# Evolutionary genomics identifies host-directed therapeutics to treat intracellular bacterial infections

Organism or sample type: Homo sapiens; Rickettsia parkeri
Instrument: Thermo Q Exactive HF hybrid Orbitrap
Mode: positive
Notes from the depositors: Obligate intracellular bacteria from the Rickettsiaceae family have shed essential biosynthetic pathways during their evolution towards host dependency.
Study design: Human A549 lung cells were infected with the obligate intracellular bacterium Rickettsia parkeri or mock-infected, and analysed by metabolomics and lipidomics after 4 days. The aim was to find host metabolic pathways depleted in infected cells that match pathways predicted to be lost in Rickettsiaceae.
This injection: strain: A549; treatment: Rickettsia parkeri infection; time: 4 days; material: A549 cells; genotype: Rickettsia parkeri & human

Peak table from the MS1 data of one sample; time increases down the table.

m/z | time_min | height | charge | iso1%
375.224 | 9.55 | 4.6e5 | - | -
549.097 | 9.55 | 4.6e5 | - | -
332.193 | 9.55 | 4.2e5 | 2 | 59
258.110 | 9.55 | 3.9e5 | - | -
169.095 | 9.55 | 3.7e5 | - | -
236.150 | 9.55 | 3.4e5 | - | -
766.430 | 9.55 | 2.9e5 | - | -
213.626 | 9.55 | 2.8e5 | - | -
802.183 | 9.55 | 2.6e5 | - | -
138.136 | 9.56 | 2.0e6 | - | -
367.139 | 9.56 | 1.9e6 | 1 | 10
246.181 | 9.56 | 1.4e6 | 1 | 12
421.158 | 9.56 | 1.4e6 | - | -
458.118 | 9.56 | 9.2e5 | - | -
92.131 | 9.56 | 8.9e5 | - | -
95.049 | 9.56 | 8.0e5 | - | -
110.071 | 9.56 | 7.7e5 | - | -
330.179 | 9.56 | 7.5e5 | - | -
86.096 | 9.56 | 6.4e5 | - | -
821.482 | 9.56 | 3.8e5 | 3 | 76
286.182 | 9.56 | 3.8e5 | - | -
281.150 | 9.56 | 3.6e5 | - | -
808.800 | 9.56 | 3.6e5 | - | -
407.142 | 9.56 | 3.3e5 | - | -
112.051 | 9.56 | 2.9e5 | - | -
541.298 | 9.56 | 2.7e5 | - | -
154.157 | 9.56 | 2.7e5 | - | -
801.932 | 9.56 | 2.5e5 | - | -
398.191 | 9.56 | 2.5e5 | - | -
129.102 | 9.57 | 1.0e6 | - | -
214.080 | 9.57 | 6.6e5 | - | -
148.110 | 9.57 | 6.1e5 | - | -
268.103 | 9.57 | 4.1e5 | - | -
77.039 | 9.57 | 3.9e5 | - | -
184.091 | 9.57 | 3.2e5 | - | -
250.093 | 9.57 | 3.0e5 | - | -
437.917 | 9.57 | 2.7e5 | 3 | 118
184.064 | 9.57 | 1.6e6 | - | -
301.187 | 9.57 | 3.4e5 | - | -
428.176 | 9.57 | 3.3e5 | - | -
298.097 | 9.57 | 2.9e5 | - | -
786.164 | 9.58 | 2.6e6 | 1 | 32
201.111 | 9.58 | 5.7e5 | - | -
317.193 | 9.58 | 4.5e5 | - | -
77.039 | 9.59 | 4.8e5 | - | -
336.140 | 9.59 | 4.2e5 | - | -
235.092 | 9.59 | 3.0e5 | - | -
364.065 | 9.59 | 2.7e6 | 1 | 10
534.320 | 9.59 | 1.4e6 | 2 | 61
504.295 | 9.59 | 8.4e5 | 3 | 65
645.567 | 9.59 | 5.9e5 | 2 | 50
214.074 | 9.59 | 3.6e5 | - | -
184.055 | 9.59 | 3.1e5 | - | -
741.716 | 9.59 | 2.4e5 | 3 | 193
491.301 | 9.59 | 2.3e5 | - | -
285.689 | 9.60 | 8.0e5 | 2 | 34
516.855 | 9.60 | 5.4e5 | - | -
516.455 | 9.60 | 4.7e5 | - | -
443.229 | 9.60 | 4.5e5 | 3 | 108
286.158 | 9.60 | 4.0e5 | 2 | 40
356.549 | 9.60 | 3.8e5 | 3 | 49
249.072 | 9.61 | 2.0e6 | - | -
206.055 | 9.61 | 9.6e5 | - | -
366.096 | 9.61 | 8.1e5 | - | -
603.349 | 9.61 | 7.6e5 | 3 | 78
318.202 | 9.61 | 7.4e5 | 1 | 19
317.218 | 9.61 | 6.4e5 | - | -
184.118 | 9.61 | 6.4e5 | - | -
467.254 | 9.61 | 5.6e5 | 2 | 48
292.114 | 9.61 | 4.8e5 | - | -
645.316 | 9.61 | 4.2e5 | 2 | 99
385.717 | 9.61 | 4.0e5 | - | -
696.420 | 9.61 | 3.7e5 | 3 | 94
262.103 | 9.61 | 3.7e5 | - | -
517.056 | 9.61 | 2.9e5 | - | -
304.032 | 9.61 | 2.6e5 | - | -
341.169 | 9.61 | 2.3e5 | - | -
285.119 | 9.62 | 1.3e6 | 1 | 12
664.339 | 9.62 | 1.2e6 | 2 | 76
140.141 | 9.62 | 7.5e5 | - | -
516.655 | 9.62 | 5.2e5 | - | -
552.337 | 9.62 | 4.2e5 | 2 | 64
123.115 | 9.62 | 3.4e5 | - | -
794.925 | 9.62 | 3.3e5 | - | -
251.634 | 9.62 | 2.8e5 | - | -
114.066 | 9.62 | 1.5e6 | - | -
115.087 | 9.62 | 1.3e6 | - | -
504.267 | 9.62 | 9.7e5 | 2 | 76
208.616 | 9.62 | 3.6e5 | - | -
70.065 | 9.62 | 3.5e5 | - | -
260.053 | 9.63 | 2.5e6 | - | -
756.374 | 9.63 | 2.1e6 | 2 | 86
437.133 | 9.63 | 1.6e6 | 1 | 16
666.132 | 9.63 | 1.5e6 | 1 | 27
268.103 | 9.63 | 5.9e5 | - | -
715.792 | 9.63 | 3.0e5 | - | -
805.362 | 9.63 | 2.9e5 | - | -
502.955 | 9.63 | 2.8e5 | 3 | 90
397.261 | 9.63 | 2.6e5 | - | -
373.208 | 9.63 | 2.5e5 | - | -
